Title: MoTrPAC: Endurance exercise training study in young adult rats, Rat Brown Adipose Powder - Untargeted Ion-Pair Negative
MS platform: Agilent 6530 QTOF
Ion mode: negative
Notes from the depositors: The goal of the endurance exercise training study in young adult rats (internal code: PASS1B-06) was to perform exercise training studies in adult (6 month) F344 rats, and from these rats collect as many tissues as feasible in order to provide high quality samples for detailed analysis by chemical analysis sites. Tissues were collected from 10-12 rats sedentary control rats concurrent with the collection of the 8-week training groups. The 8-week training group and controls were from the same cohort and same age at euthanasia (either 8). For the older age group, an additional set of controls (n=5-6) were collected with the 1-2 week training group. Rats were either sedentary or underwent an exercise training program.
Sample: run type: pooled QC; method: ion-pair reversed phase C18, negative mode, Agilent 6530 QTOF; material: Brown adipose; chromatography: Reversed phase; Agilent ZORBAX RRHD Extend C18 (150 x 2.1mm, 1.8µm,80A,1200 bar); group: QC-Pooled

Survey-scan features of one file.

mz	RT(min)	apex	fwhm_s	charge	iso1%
564.294	14.55	6.3e3	7	-	-
388.231	14.55	5.3e3	5	-	-
586.286	14.55	3.1e3	4	-	-
280.151	14.55	2.5e3	14	-	-
810.571	14.55	2.4e3	11	-	-
1007.997	14.55	2.1e3	13	-	-
1190.006	14.55	2.1e3	8	-	-
1137.999	14.55	1.8e3	8	-	-
808.570	14.57	7.8e3	11	-	-
974.256	14.57	3.5e3	7	-	-
611.358	14.57	3.3e3	6	1	49
1184.005	14.57	2.6e3	7	-	-
1174.000	14.57	2.0e3	7	-	-
991.996	14.58	2.1e3	33	-	-
1198.037	14.58	2.0e3	19	-	-
683.234	14.60	7.5e3	5	-	-
990.966	14.60	5.4e3	12	-	-
489.347	14.60	3.1e3	11	-	-
1160.924	14.60	3.0e3	12	-	-
730.595	14.60	2.7e3	7	-	-
310.170	14.60	1.9e3	5	-	-
1070.003	14.60	1.8e3	13	-	-
470.252	14.62	3.7e3	8	1	39
768.212	14.62	3.5e3	5	-	-
530.320	14.62	2.4e3	4	-	-
906.988	14.62	2.1e3	10	1	90
572.302	14.62	2.1e3	8	-	-
1166.018	14.62	2.0e3	8	-	-
1190.033	14.62	1.9e3	10	-	-
1098.017	14.62	1.9e3	10	-	-
1114.008	14.62	1.9e3	9	-	-
227.196	14.63	4.9e3	5	-	-
398.138	14.63	4.5e3	7	-	-
543.354	14.63	3.4e3	5	-	-
822.018	14.63	2.5e3	12	-	-
374.153	14.63	2.4e3	6	-	-
688.207	14.63	2.1e3	6	-	-
809.585	14.65	5.8e3	12	-	-
557.415	14.65	4.7e3	9	-	-
1064.440	14.65	3.1e3	6	1	57
